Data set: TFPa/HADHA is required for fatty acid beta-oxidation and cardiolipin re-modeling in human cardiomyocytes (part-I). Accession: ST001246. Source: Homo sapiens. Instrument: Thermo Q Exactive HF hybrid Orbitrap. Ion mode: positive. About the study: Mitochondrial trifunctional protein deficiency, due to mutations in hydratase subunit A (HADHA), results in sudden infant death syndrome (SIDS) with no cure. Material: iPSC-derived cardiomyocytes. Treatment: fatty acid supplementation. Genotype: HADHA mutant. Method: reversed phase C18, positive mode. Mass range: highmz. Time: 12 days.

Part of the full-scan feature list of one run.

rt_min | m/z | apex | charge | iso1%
3.34 | 1435.4560 | 4.4e4 | - | -
3.34 | 1870.8468 | 4.1e5 | 1 | 109
3.34 | 1800.7783 | 4.1e5 | 2 | 254
3.34 | 1850.6718 | 3.6e5 | 1 | 87
3.34 | 1815.2845 | 3.2e5 | 1 | 104
3.34 | 1378.5067 | 2.9e5 | 2 | 169
3.34 | 1825.2739 | 2.5e5 | 1 | 54
3.34 | 1386.6188 | 2.5e5 | 2 | 175
3.34 | 1372.6032 | 2.3e5 | 2 | 178
3.34 | 1824.7759 | 2.3e5 | 1 | 86
3.34 | 1379.6101 | 2.0e5 | 2 | 156
3.34 | 1849.6666 | 2.0e5 | - | -
3.34 | 1828.7950 | 1.8e5 | 1 | 163
3.34 | 1829.3008 | 1.6e5 | 2 | 187
3.34 | 1907.6234 | 1.5e5 | 1 | 108
3.34 | 1842.8160 | 1.5e5 | 1 | 136
3.34 | 1389.0987 | 1.5e5 | 2 | 203
3.34 | 1407.4859 | 1.4e5 | 2 | 118
3.34 | 1401.1371 | 1.4e5 | - | -
3.34 | 1823.3093 | 1.3e5 | - | -
3.34 | 1382.0935 | 1.3e5 | 2 | 157
3.34 | 1881.1514 | 1.3e5 | - | -
3.34 | 1800.1951 | 1.2e5 | - | -
3.34 | 1813.7623 | 1.2e5 | - | -
3.34 | 1357.5133 | 1.0e5 | 2 | 132
3.34 | 1342.5202 | 1.0e5 | - | -
3.34 | 1850.1717 | 9.8e4 | 1 | 176
3.34 | 1820.6815 | 9.7e4 | 2 | 232
3.34 | 1823.8128 | 9.7e4 | - | -
3.34 | 1912.6402 | 9.6e4 | 1 | 64
3.34 | 1401.6391 | 9.3e4 | - | -
3.34 | 1436.4653 | 8.6e4 | 2 | 120
3.34 | 1878.6603 | 8.1e4 | 1 | 182
3.34 | 1909.1311 | 7.8e4 | 2 | 260
3.34 | 1366.0959 | 7.7e4 | 1 | 59
3.34 | 1918.6424 | 7.5e4 | 1 | 88
3.34 | 1967.5878 | 7.5e4 | - | -
3.34 | 1292.6717 | 7.1e4 | 1 | 110
3.34 | 1836.8091 | 6.9e4 | 1 | 51
3.34 | 1413.4969 | 6.8e4 | - | -
3.34 | 1393.6259 | 6.5e4 | 2 | 148
3.34 | 1836.3136 | 6.4e4 | - | -
3.34 | 1889.6465 | 6.4e4 | - | -
3.34 | 1405.9758 | 6.0e4 | - | -
3.34 | 1859.6862 | 5.8e4 | 1 | 125
3.34 | 1938.1096 | 5.8e4 | - | -
3.34 | 1969.5889 | 5.8e4 | 1 | 118
3.34 | 1876.6565 | 5.8e4 | - | -
3.34 | 1823.6868 | 5.6e4 | - | -
3.34 | 1808.2720 | 5.6e4 | 1 | 86
3.34 | 1827.7925 | 5.5e4 | - | -
3.34 | 1443.4825 | 5.4e4 | - | -
3.34 | 1449.9771 | 5.3e4 | 2 | 151
3.34 | 1420.9942 | 5.2e4 | 2 | 120
3.34 | 1935.6340 | 5.2e4 | 1 | 143
3.34 | 1807.6796 | 5.2e4 | 1 | 82
3.34 | 1377.0025 | 5.1e4 | - | -
3.34 | 1949.6109 | 5.1e4 | 1 | 80
3.34 | 1463.4331 | 5.0e4 | 2 | 110
3.34 | 1932.6164 | 4.8e4 | - | -
3.34 | 1356.5437 | 4.8e4 | - | -
3.34 | 1222.7016 | 4.6e4 | 1 | 84
3.34 | 1465.4409 | 4.3e4 | 2 | 128
3.34 | 1341.5479 | 4.3e4 | - | -
3.34 | 1821.7919 | 4.3e4 | - | -
3.34 | 1355.0418 | 4.2e4 | - | -
3.34 | 1975.5902 | 4.0e4 | - | -
3.34 | 1392.0133 | 3.9e4 | 2 | 189
3.34 | 1479.4599 | 3.9e4 | 2 | 93
3.34 | 1980.5894 | 3.8e4 | - | -
3.34 | 1983.5967 | 3.6e4 | - | -
3.35 | 1387.8198 | 5.9e4 | 1 | 88
3.86 | 1215.6998 | 4.7e4 | 1 | 71
3.94 | 1223.6381 | 3.6e4 | - | -
3.94 | 1214.1851 | 1.2e5 | 1 | 40
3.94 | 1242.6637 | 4.8e4 | 2 | 141
3.94 | 1387.5589 | 4.6e4 | 1 | 78
3.94 | 1444.8217 | 4.6e4 | 1 | 75
3.94 | 1466.8034 | 4.3e4 | 1 | 74
3.94 | 1271.6427 | 2.6e5 | 1 | 72
3.94 | 1329.6016 | 9.1e4 | 1 | 85
3.94 | 1281.6682 | 4.1e4 | 1 | 55
3.94 | 1298.6675 | 3.8e4 | 1 | 69
3.94 | 1356.6246 | 3.7e4 | 1 | 64
3.94 | 1207.6683 | 1.3e5 | 1 | 67
3.94 | 1202.6933 | 7.1e4 | 2 | 127
3.94 | 1265.6255 | 4.7e4 | 1 | 68
3.94 | 1333.6260 | 3.8e4 | 1 | 63
4.02 | 1540.8400 | 4.8e4 | 1 | 79
4.03 | 1313.6034 | 1.3e5 | 1 | 76
4.03 | 1373.5618 | 5.9e4 | 1 | 58
4.03 | 1371.5606 | 4.6e4 | 1 | 76
4.03 | 1340.6259 | 4.2e4 | 1 | 60
4.03 | 1323.6376 | 4.0e4 | - | -
4.03 | 1317.6260 | 5.6e4 | 1 | 54
4.04 | 1255.6450 | 4.2e5 | 1 | 78
4.04 | 1226.6655 | 1.7e5 | 2 | 134
4.04 | 1256.1462 | 9.6e4 | 1 | 90
4.04 | 1518.8586 | 7.3e4 | 1 | 78
4.04 | 1282.6675 | 5.4e4 | 1 | 62
4.04 | 1609.9128 | 4.8e4 | - | -
4.04 | 1253.1366 | 4.4e4 | 2 | 144
4.04 | 1607.4318 | 4.4e4 | 2 | 166
4.04 | 1225.6566 | 4.4e4 | - | -
4.04 | 1246.6727 | 3.9e4 | 2 | 91
4.04 | 1284.6132 | 3.8e4 | 2 | 118
4.04 | 1616.4363 | 3.7e4 | 1 | 79
4.04 | 1271.6113 | 3.7e4 | - | -
4.04 | 1223.6557 | 7.5e4 | 2 | 126
4.04 | 1234.6506 | 4.5e4 | 2 | 84
4.04 | 1609.2406 | 4.2e4 | 1 | 78
4.04 | 1618.9361 | 3.8e4 | 2 | 121
4.04 | 1213.1515 | 3.7e4 | - | -
4.04 | 1200.6966 | 1.3e5 | 1 | 28
4.04 | 1967.1663 | 1.1e5 | 1 | 41
4.04 | 1582.5918 | 1.0e5 | 1 | 39
4.04 | 1815.0047 | 1.0e5 | 1 | 59
4.04 | 1249.6274 | 9.4e4 | 1 | 68
4.04 | 1815.5237 | 8.1e4 | 1 | 52
4.04 | 1974.1463 | 7.5e4 | 1 | 77
4.04 | 1295.6569 | 7.4e4 | 1 | 55
4.04 | 1582.2580 | 7.4e4 | 1 | 86
4.04 | 1814.0062 | 6.6e4 | 2 | 124
4.04 | 1779.0199 | 6.0e4 | 2 | 112
4.04 | 1567.6033 | 4.9e4 | 3 | 163
4.04 | 1609.5734 | 4.8e4 | - | -
4.04 | 1938.1954 | 4.8e4 | - | -
4.04 | 1584.9461 | 4.5e4 | 2 | 96
4.04 | 1813.5448 | 3.6e4 | - | -
4.05 | 1752.0625 | 4.4e5 | 2 | 185
4.05 | 1763.0522 | 3.5e5 | 2 | 195
4.05 | 1774.0434 | 2.8e5 | 2 | 169
4.05 | 1741.0729 | 2.2e5 | 2 | 200
4.05 | 1785.0328 | 2.1e5 | 2 | 155
4.05 | 1207.6392 | 1.7e5 | 1 | 61
4.05 | 1582.9263 | 1.1e5 | 1 | 45
4.05 | 1213.6556 | 1.0e5 | 1 | 58
4.05 | 1265.6735 | 9.0e4 | 1 | 65
4.05 | 1966.8314 | 8.6e4 | 1 | 90
4.05 | 1974.4951 | 8.5e4 | 1 | 45
4.05 | 1981.8153 | 8.3e4 | 1 | 48
4.05 | 1206.6356 | 8.2e4 | - | -
4.05 | 1771.0367 | 8.0e4 | 2 | 186
4.05 | 1749.5573 | 7.8e4 | 2 | 119
4.05 | 1760.0455 | 7.2e4 | 2 | 211
4.05 | 1730.0829 | 7.0e4 | 2 | 173
4.05 | 1521.4574 | 6.6e4 | 1 | 58
4.05 | 1229.6134 | 6.4e4 | 1 | 49
4.05 | 1240.8270 | 6.1e4 | 1 | 67
4.05 | 1205.6694 | 5.9e4 | 2 | 96
4.05 | 1979.8108 | 5.7e4 | 1 | 48
4.05 | 1944.5221 | 5.7e4 | 3 | 182
4.05 | 1580.9199 | 5.4e4 | 1 | 86
4.05 | 1586.4651 | 5.4e4 | 1 | 69
4.05 | 1964.8323 | 5.1e4 | - | -
4.05 | 1214.1534 | 5.0e4 | 2 | 116
4.05 | 1814.7655 | 4.9e4 | 1 | 69
4.05 | 1965.1606 | 4.8e4 | 1 | 68
4.05 | 1254.8426 | 4.8e4 | 1 | 70
4.05 | 1228.6106 | 4.8e4 | - | -
4.05 | 1539.9355 | 4.8e4 | 2 | 93
4.05 | 1972.1448 | 4.6e4 | - | -
4.05 | 1422.8664 | 4.5e4 | 3 | 129
4.05 | 1561.4320 | 4.4e4 | - | -
4.05 | 1231.6355 | 4.3e4 | 2 | 95
4.05 | 1972.8227 | 4.2e4 | 1 | 143
4.05 | 1591.9128 | 4.2e4 | 1 | 136
4.05 | 1768.0240 | 4.1e4 | 2 | 134
4.05 | 1202.1617 | 4.1e4 | 2 | 190
4.05 | 1526.4638 | 4.1e4 | - | -
4.05 | 1862.7507 | 3.9e4 | 1 | 79
4.05 | 1572.9319 | 3.9e4 | 1 | 96
4.05 | 1996.2334 | 3.9e4 | 1 | 109
4.05 | 1738.5893 | 3.7e4 | 2 | 202
4.05 | 1513.9748 | 2.1e5 | 1 | 32
4.05 | 1523.9624 | 1.5e5 | 2 | 175
4.05 | 1536.9602 | 8.2e4 | - | -
4.05 | 1525.9684 | 7.4e4 | 1 | 42
4.05 | 1533.4508 | 6.3e4 | - | -
4.05 | 1937.8565 | 5.0e4 | - | -
4.05 | 1595.4293 | 5.0e4 | 2 | 107
4.05 | 1972.4907 | 3.9e4 | 1 | 72
4.05 | 1852.7460 | 3.9e4 | 1 | 98
4.06 | 1512.9714 | 1.2e5 | 2 | 180
4.06 | 1532.9497 | 8.2e4 | 1 | 42
4.06 | 1350.0804 | 7.6e4 | 1 | 91
4.06 | 1872.7281 | 4.6e4 | 2 | 188
4.06 | 1314.8552 | 4.7e4 | 1 | 45
4.06 | 1834.7487 | 3.7e4 | - | -
4.06 | 1534.9533 | 1.7e5 | 2 | 160
4.06 | 1514.4764 | 1.3e5 | - | -
4.06 | 1521.9585 | 5.7e4 | - | -
4.06 | 1273.8822 | 4.0e4 | 2 | 171
4.06 | 1524.9658 | 2.4e5 | - | -
4.06 | 1525.4663 | 1.7e5 | - | -
4.06 | 1850.2400 | 7.6e4 | 1 | 117
4.06 | 1563.9319 | 7.6e4 | 2 | 131
4.06 | 1594.4232 | 6.7e4 | 2 | 117
4.06 | 1518.0513 | 6.3e4 | 1 | 89
4.06 | 1872.2228 | 6.2e4 | 1 | 138
